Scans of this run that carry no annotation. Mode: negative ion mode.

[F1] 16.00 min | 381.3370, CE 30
103.1685 16
116.3857 17
139.0558 15
144.6946 14
221.2821 15
276.6890 14
381.3360 100

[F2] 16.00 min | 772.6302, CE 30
87.0090 49
122.9857 83
145.0506 72
188.1598 33
295.2660 100
296.2687 94

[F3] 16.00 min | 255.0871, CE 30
87.0077 100

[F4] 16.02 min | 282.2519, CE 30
53.9604 8
71.0710 7
90.0911 7
141.0585 8
157.1001 7
162.8318 8
244.1790 7
282.2516 100

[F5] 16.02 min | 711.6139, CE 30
101.2703 87
159.5048 94
616.6901 100

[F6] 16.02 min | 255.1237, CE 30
255.1245 1
255.1628 1
255.1980 9
255.2326 100
255.2602 2

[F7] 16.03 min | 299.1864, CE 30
59.0139 90
87.0090 49
97.0658 38
169.1617 27
201.9159 26
217.0045 68
299.1899 100

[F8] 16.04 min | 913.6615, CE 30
141.0168 100
168.0443 4
757.6193 33
758.6070 5

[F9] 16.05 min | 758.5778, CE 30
168.0433 100
281.2501 13
609.1325 6
710.8986 6

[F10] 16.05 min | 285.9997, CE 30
59.0139 100
197.0824 29
209.7882 28

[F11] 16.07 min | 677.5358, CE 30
87.9215 100
131.0668 100
310.2990 91
349.1295 85

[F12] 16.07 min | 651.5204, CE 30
103.9861 100
517.0874 96

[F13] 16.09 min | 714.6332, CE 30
255.2330 2
267.2329 100
268.2363 8
446.3045 4
464.3145 8

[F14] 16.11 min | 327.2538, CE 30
59.0140 26
66.2087 21
68.7571 20
140.6991 21
327.2562 100

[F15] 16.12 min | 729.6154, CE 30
81.5949 22
267.2318 39
279.2313 21
281.2475 100

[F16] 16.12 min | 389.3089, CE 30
59.0138 100
78.0150 5
143.0721 7
329.1638 4

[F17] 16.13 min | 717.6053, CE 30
267.2328 16
268.2365 14
269.2398 3
281.2486 100
282.2521 77
283.2552 3
434.3068 3
435.3080 5
452.3150 7
453.3176 9

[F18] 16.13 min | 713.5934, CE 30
267.2328 100
446.3040 4
464.3144 9

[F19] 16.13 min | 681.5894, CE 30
108.7058 49
157.5012 49
200.2873 50
231.6685 50
311.8694 51
621.5596 100

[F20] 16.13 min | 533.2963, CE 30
59.0139 100
64.9760 42
220.0580 42
512.1104 46

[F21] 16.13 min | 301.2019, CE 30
59.0139 100
72.9929 28
74.0741 30
87.0086 32
129.0551 36

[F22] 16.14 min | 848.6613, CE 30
168.0434 59
301.2174 39
314.1408 19
339.3279 38
470.2787 22
520.3271 25
774.6252 54
787.6553 33
788.6287 100

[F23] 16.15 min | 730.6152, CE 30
95.8937 29
140.0112 35
200.8383 29
232.0848 35
267.2338 56
279.2305 34
281.2499 100
373.1628 28
454.2266 34

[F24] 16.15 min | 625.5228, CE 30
95.5682 96
191.6573 100

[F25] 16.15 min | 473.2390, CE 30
59.0139 100
63.9245 26
110.8721 24
364.7882 26

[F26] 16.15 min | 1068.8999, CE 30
604.5670 100
622.5782 44
641.9725 50
784.6279 88

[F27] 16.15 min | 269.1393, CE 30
59.9971 100

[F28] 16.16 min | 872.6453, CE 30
237.9668 15
267.2340 18
295.2629 100
465.5468 14

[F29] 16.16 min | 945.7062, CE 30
100.9334 100
101.9336 15
141.0170 33
154.9534 10
158.9754 69
159.0659 17
159.9766 14
174.9226 8
276.7391 9
471.3507 9
789.6315 9
853.5853 10

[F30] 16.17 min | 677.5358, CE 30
114.1558 80
115.9062 92
251.0536 87
628.8903 100

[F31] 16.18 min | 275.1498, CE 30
59.0139 85
76.0981 34
87.0091 58
99.0452 39
275.1519 100

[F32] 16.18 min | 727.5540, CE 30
279.2315 100
281.2493 26
525.2718 17
667.6078 19

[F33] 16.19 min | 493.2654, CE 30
59.0139 100
107.0602 46
280.0102 44
437.2437 53

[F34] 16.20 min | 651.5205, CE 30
158.9746 100
211.1022 70
359.0550 76
600.2701 77

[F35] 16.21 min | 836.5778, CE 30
127.0380 4
182.0334 3
269.2537 4
281.2495 5
283.2640 6
305.2487 100
389.1173 4
677.5123 4
754.5719 23
755.5763 7

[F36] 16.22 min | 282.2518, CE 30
50.7637 8
73.9989 7
172.4678 9
197.3580 8
282.2517 100

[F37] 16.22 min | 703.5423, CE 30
106.9486 88
165.0259 93
375.3439 84
385.1678 83
578.8924 100

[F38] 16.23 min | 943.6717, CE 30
141.0168 100
141.0292 13
149.0356 10
168.0426 13
281.2491 36
293.1391 9
399.9956 10
618.5543 10
787.6313 37

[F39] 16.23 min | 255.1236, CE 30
255.1235 1
255.1622 1
255.1972 11
255.2325 100
255.2594 2

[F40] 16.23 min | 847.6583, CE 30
135.8337 19
168.0434 53
421.0953 33
773.6200 100
787.6187 27

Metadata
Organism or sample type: Caenorhabditis elegans
MS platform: Thermo Orbitrap ID-X Tribrid
Method: negative mode lipidomics, C18
Time: day 1 adult
Medium: NGM plates with OP50, 51 mM NaCl
Material: whole worms (day 1 adults)
Genotype: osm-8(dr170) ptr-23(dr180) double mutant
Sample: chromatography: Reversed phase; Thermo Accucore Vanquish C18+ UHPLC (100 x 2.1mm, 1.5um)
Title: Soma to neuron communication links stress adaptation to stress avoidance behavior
